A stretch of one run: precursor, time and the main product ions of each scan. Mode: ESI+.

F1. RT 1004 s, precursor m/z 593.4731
577.2412 32
574.5441 56
574.2511 33
537.2699 73
514.5530 34
509.0650 100
505.0222 82
496.3033 32
462.2096 39
393.3033 38
365.9780 70
343.0218 33
339.1771 31
336.9296 37
336.1935 77
315.2718 39
258.9283 30
203.8660 33

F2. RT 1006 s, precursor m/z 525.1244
508.9537 52
507.3626 33
507.0196 29
506.3111 100
498.4281 30
488.2763 28
479.3849 21
452.0225 21
354.9592 19
344.7718 19
339.0767 43
327.0789 76
298.1537 33
283.1446 85
225.0220 20
177.0841 36
170.9281 18
169.9593 19

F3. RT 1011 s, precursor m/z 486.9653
485.2135 33
471.0639 100
467.9904 23
441.1828 17
421.9606 24
416.9904 40
366.1778 19
341.2091 19
330.7715 19
320.8981 15
316.2025 17
316.0859 46
314.8970 37
311.1741 49
283.1157 20
276.9579 15
233.9592 64
172.9972 50

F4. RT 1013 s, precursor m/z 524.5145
522.4456 25
509.1804 35
507.2502 80
506.2856 100
483.9594 24
480.0788 26
479.1592 74
462.2717 25
442.9226 53
341.2404 17
326.9780 50
299.2002 43
297.2094 23
283.0748 35
282.1158 20
271.9595 16
258.1159 17
256.9906 16

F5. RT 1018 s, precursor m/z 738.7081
736.3789 4
655.3026 5
654.2692 5
577.4703 15
576.4628 38
561.4149 5
560.5001 20
559.4630 27
558.4679 100
480.2236 7
474.2558 7
456.2206 17
396.1784 6
300.1216 5
294.1428 5
277.1452 8
276.1486 45
259.1125 16

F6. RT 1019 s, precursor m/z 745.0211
739.5340 3
727.6526 3
725.4099 4
664.3257 5
663.3418 17
661.1758 3
604.4424 18
603.4473 38
596.9281 2
506.4171 3
489.1999 12
488.1491 3
487.1708 11
465.2964 3
464.0937 30
463.1278 100
355.0883 6
319.0744 2

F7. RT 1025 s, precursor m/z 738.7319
736.3874 6
655.3346 2
654.3603 3
616.3133 3
577.4763 9
576.4296 38
561.4570 8
560.4976 20
559.4172 33
558.4501 100
480.1972 5
456.1378 5
396.1638 6
300.1439 12
277.1713 10
276.1674 44
260.1414 4
259.1337 22

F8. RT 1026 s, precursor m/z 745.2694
743.3968 3
727.3650 4
725.5161 4
699.5875 4
699.4054 6
667.2806 6
664.3532 11
663.5218 5
615.4040 5
605.5579 7
604.4432 30
603.5778 73
561.2407 4
489.2052 13
465.1264 7
464.0959 38
463.0840 100
355.0338 10

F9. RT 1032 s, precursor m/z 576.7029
570.4927 11
559.4741 32
558.4395 100
557.4387 8
553.0178 12
546.4177 22
396.0872 13
338.2002 6
313.0647 12
301.1157 7
300.1479 25
294.2373 12
277.1688 18
276.0933 47
259.2517 19
259.0479 29
247.0683 7
239.0271 14

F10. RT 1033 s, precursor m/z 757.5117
740.4888 10
739.5121 44
738.5823 100
737.5768 2
577.4388 13
576.4005 24
559.4069 3
558.5341 2

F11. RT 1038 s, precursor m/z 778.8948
761.4796 21
760.5837 25
755.2750 14
695.3312 18
660.3650 48
659.4239 100
616.4926 29
598.5647 28
591.5133 11
525.1971 14
511.1977 11
509.4594 13
505.0233 21
498.2375 17
497.1564 17
496.1872 78
478.1820 14
348.0479 13

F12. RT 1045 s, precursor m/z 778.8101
762.1686 93
761.5795 74
760.2723 37
756.1469 74
735.3972 41
704.1786 42
699.3346 49
680.5240 82
677.3087 47
523.1632 55
511.2307 41
498.0219 41
496.1287 100
494.1157 44
409.9602 42
377.2718 41
347.9904 45
229.1469 49

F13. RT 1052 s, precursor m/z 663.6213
647.2346 7
627.0530 6
612.3967 10
609.4966 7
608.2957 29
607.3065 100
579.2406 9
552.1658 46
551.7772 8
551.1901 71
550.3345 5
524.4014 7
523.3544 36
496.0502 21
495.0601 11
466.4601 7
455.6781 8
335.9738 15

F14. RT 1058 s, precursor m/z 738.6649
720.5573 9
702.4968 11
655.9601 11
646.9905 10
577.3586 18
576.4092 53
575.4282 12
561.4592 16
560.5359 30
559.5686 13
559.3635 25
558.4517 100
337.9595 14
300.1541 22
294.0843 11
277.1235 8
276.1702 46
259.0347 28

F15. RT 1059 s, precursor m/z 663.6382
648.3171 16
647.2446 9
616.7653 11
608.2942 45
607.3054 99
582.9281 12
580.9906 9
552.2133 49
551.1667 100
543.3351 28
524.3652 9
523.4869 26
523.2338 27
496.1337 23
495.1134 11
494.9528 9
468.8968 17
335.9677 11

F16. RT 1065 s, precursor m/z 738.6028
721.4282 36
718.8344 20
707.7095 17
677.3822 33
655.2719 16
654.3344 16
601.4287 18
577.2235 20
562.4906 30
559.3735 95
558.4466 100
481.2567 23
480.2255 23
456.8033 22
439.2093 15
277.1019 17
275.9113 41
259.0784 23

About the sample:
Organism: Fungi
MS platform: amaZon X
Preparation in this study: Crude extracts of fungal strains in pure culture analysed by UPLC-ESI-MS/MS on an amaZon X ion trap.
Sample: material: crude extract of pure fungal culture; setting: root endosphere isolate; method: UPLC-ESI-MS/MS, amaZon X
Study: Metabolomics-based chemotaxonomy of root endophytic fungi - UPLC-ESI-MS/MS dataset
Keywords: Endophytes, Fungi
Accession: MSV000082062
